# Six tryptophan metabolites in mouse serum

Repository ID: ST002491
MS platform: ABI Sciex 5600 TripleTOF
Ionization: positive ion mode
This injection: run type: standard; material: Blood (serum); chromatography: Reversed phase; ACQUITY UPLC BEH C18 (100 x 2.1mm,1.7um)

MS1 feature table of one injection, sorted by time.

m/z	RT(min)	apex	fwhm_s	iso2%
412.2739	17.62	1.5e3	21	-
772.5260	17.66	1.2e3	14	-
404.2877	17.66	1.2e3	24	-
309.1347	17.66	1.0e3	14	-
392.2761	17.70	1.0e3	31	-
860.9975	17.74	1.3e3	24	-
415.2733	17.74	1.0e3	17	-
823.5312	17.78	1.5e3	24	-
480.3335	17.82	1.3e3	14	-
385.1628	17.82	1.0e3	19	-
387.2743	17.82	5.7e2	21	-
273.1686	17.86	1.5e3	17	-
816.5498	17.86	1.5e3	17	-
430.7439	17.86	9.1e2	12	-
690.5455	17.86	5.8e2	17	-
420.7636	17.90	9.0e2	17	-
929.4869	17.90	8.9e2	19	-
385.3183	17.90	8.6e2	17	-
115.9627	17.90	7.5e2	19	-
100.9567	17.90	7.3e2	12	-
98.9598	17.90	5.4e2	17	-
750.5504	17.94	1.5e3	7	-
228.1970	17.94	1.4e3	48	-
383.9568	17.94	1.1e3	14	-
793.5313	17.94	1.0e3	12	-
309.1278	17.98	1.0e3	14	-
773.5457	18.02	1.1e3	19	-
99.9664	18.02	9.9e2	10	-
821.0230	18.02	9.4e2	29	-
430.3731	18.02	9.1e2	19	-
226.1781	18.02	4.4e2	26	-
184.0734	18.06	7.9e2	14	-
778.5600	18.10	1.4e3	17	-
758.3379	18.10	1.2e3	14	-
213.1093	18.14	6.4e2	29	-
906.5751	18.18	1.1e3	14	-
409.7489	18.30	1.5e3	26	-
420.7578	18.30	1.1e3	17	-
757.6533	18.33	1.4e3	19	-
767.5770	18.33	1.2e3	21	-
480.3330	18.33	9.6e2	21	-
98.9618	18.33	9.4e2	33	-
721.4764	18.37	9.8e2	17	-
758.1441	18.37	9.7e2	14	-
385.3226	18.37	2.1e2	26	-
840.5608	18.41	1.5e3	10	-
808.0287	18.41	1.5e3	17	-
392.2299	18.45	8.7e2	12	-
228.1931	18.45	8.3e2	17	-
400.7646	18.49	1.3e3	17	-
742.5665	18.57	1.2e3	17	-
653.4299	18.57	1.1e3	21	-
824.0363	18.57	8.4e2	21	-
97.9997	18.61	3.6e2	19	-
213.1120	18.65	9.6e2	36	-
126.9605	18.69	1.2e3	14	-
273.1682	18.69	9.6e2	12	-
84.9949	18.69	8.7e2	88	-
774.5983	18.73	1.1e3	14	-
184.0720	18.77	1.5e3	19	-
906.5683	18.81	1.1e3	14	-
99.9685	18.81	6.6e2	14	-
824.5874	18.85	1.4e3	36	-
67.0207	18.85	7.2e2	33	-
836.4970	18.89	1.5e3	21	-
849.5311	18.89	1.3e3	24	-
676.4593	18.89	7.6e2	19	-
90.5080	18.89	7.3e2	19	-
387.5536	18.89	7.2e2	19	-
421.7565	18.93	1.3e3	17	-
309.1293	18.93	1.3e3	19	-
420.2461	18.93	1.2e3	24	-
128.9626	18.93	5.8e2	12	-
821.5392	18.97	1.0e3	14	-
400.2603	18.97	9.9e2	14	-
60.0444	18.97	8.2e2	29	-
843.5388	18.97	8.2e2	21	-
725.5245	19.01	1.2e3	17	-
838.5370	19.01	1.2e3	17	-
496.3399	19.01	1.2e3	26	-
805.0587	19.01	1.1e3	14	-
505.3483	19.05	1.5e3	26	-
361.1677	19.05	1.3e3	26	-
823.5659	19.05	1.2e3	21	-
78.9986	19.05	9.4e2	14	-
409.2451	19.05	8.7e2	17	-
743.5383	19.05	7.1e2	24	-
412.7675	19.09	1.2e3	31	-
329.1586	19.09	6.3e2	17	-
403.2774	19.13	1.5e3	26	-
404.2814	19.13	1.2e3	14	-
899.4970	19.13	6.2e2	24	-
401.7388	19.13	5.8e2	17	-
419.7532	19.17	1.5e3	14	-
783.6343	19.17	1.3e3	12	-
724.5218	19.17	1.2e3	21	-
413.7570	19.17	1.0e3	19	-
802.0420	19.17	6.6e2	17	-
363.1629	19.17	5.6e2	14	-
749.5271	19.21	1.1e3	7	-
315.1778	19.21	9.3e2	21	-
850.5484	19.21	8.1e2	17	-
419.2490	19.21	6.8e2	19	-
448.7295	19.21	5.3e2	10	-
904.4913	19.25	9.7e2	12	-
905.4827	19.25	9.7e2	14	-
213.1103	19.25	6.8e2	29	-
882.4995	19.25	5.7e2	12	-
567.2651	19.25	4.5e2	14	-
223.9889	19.25	2.5e2	26	-
335.1247	19.29	3.6e2	21	-
55.0087	19.36	2.3e2	12	-
184.8839	19.40	2.1e2	19	-
286.8317	19.44	5.4e2	33	-
367.3371	19.44	3.8e2	10	-
209.9350	19.44	3.1e2	17	-
331.2096	19.44	2.8e2	17	-
475.2879	19.44	2.2e2	17	-
329.1957	19.44	2.1e2	14	-
299.1471	19.44	1.9e2	10	-
284.8346	19.48	6.5e2	17	-
313.8134	19.48	6.2e2	10	-
282.9114	19.48	5.4e2	12	-
348.7835	19.48	4.6e2	17	-
253.9085	19.48	4.6e2	36	-
174.9548	19.48	4.1e2	17	-
527.7094	19.48	3.3e2	24	-
349.7888	19.48	3.0e2	17	-
165.9826	19.48	2.9e2	21	-
135.9256	19.48	1.8e2	12	-
213.8888	19.52	1.2e3	17	-
358.8118	19.52	1.1e3	19	-
172.9562	19.52	9.9e2	26	-
126.9689	19.52	7.7e2	21	-
172.9771	19.52	7.5e2	29	-
239.8898	19.52	7.5e2	17	-
274.8586	19.52	5.8e2	19	-
212.8813	19.52	4.2e2	21	-
391.7846	19.52	3.3e2	19	-
370.8362	19.56	6.9e2	26	-
434.7138	19.56	6.4e2	17	-
95.9530	19.56	5.1e2	29	-
435.7198	19.56	4.5e2	26	-
270.8865	19.56	4.3e2	31	-
537.7126	19.56	3.4e2	21	-
388.7332	19.56	2.7e2	26	-
116.0705	19.56	2.1e2	21	-
420.7868	19.60	8.6e2	17	-
353.7617	19.60	6.5e2	29	-
359.8163	19.60	6.5e2	12	-
330.8141	19.60	5.2e2	19	-
76.4861	19.60	4.8e2	24	-
429.7562	19.60	3.6e2	10	-
472.6883	19.60	3.4e2	21	-
537.7192	19.60	3.4e2	21	-
282.3360	19.60	3.2e2	19	-
431.2601	19.60	3.2e2	29	-
509.7198	19.60	2.6e2	17	-
489.3062	19.60	2.5e2	17	-
465.7123	19.60	2.0e2	21	-
97.0000	19.60	1.8e2	26	-
109.9435	19.64	1.3e3	26	-
83.4972	19.64	6.0e2	26	-
370.7671	19.64	5.1e2	17	-
394.7895	19.64	4.5e2	21	-
585.6296	19.64	4.5e2	14	-
479.7109	19.64	3.7e2	17	-
340.7960	19.64	3.6e2	17	-
463.7151	19.64	2.9e2	17	-
275.8624	19.64	2.3e2	17	-
238.8308	19.64	2.1e2	17	-
480.7180	19.68	9.1e2	21	-
120.9684	19.68	8.2e2	29	-
90.4892	19.68	7.1e2	24	-
597.6464	19.68	6.0e2	19	-
473.6999	19.68	3.4e2	17	-
356.8176	19.68	3.0e2	19	-
566.7232	19.68	2.7e2	12	-
526.7198	19.68	2.4e2	17	-
71.4882	19.68	1.9e2	24	-
97.9324	19.68	1.8e2	26	-
471.6993	19.72	4.6e2	17	-
378.7980	19.72	3.5e2	24	-
421.7987	19.72	2.8e2	19	-
127.4574	19.76	5.0e2	24	-
332.7991	19.76	3.9e2	10	-
704.5452	19.76	2.4e2	12	-
126.9590	19.80	3.7e2	12	-
413.7659	19.80	2.7e2	17	-
361.7932	19.84	5.7e2	29	-
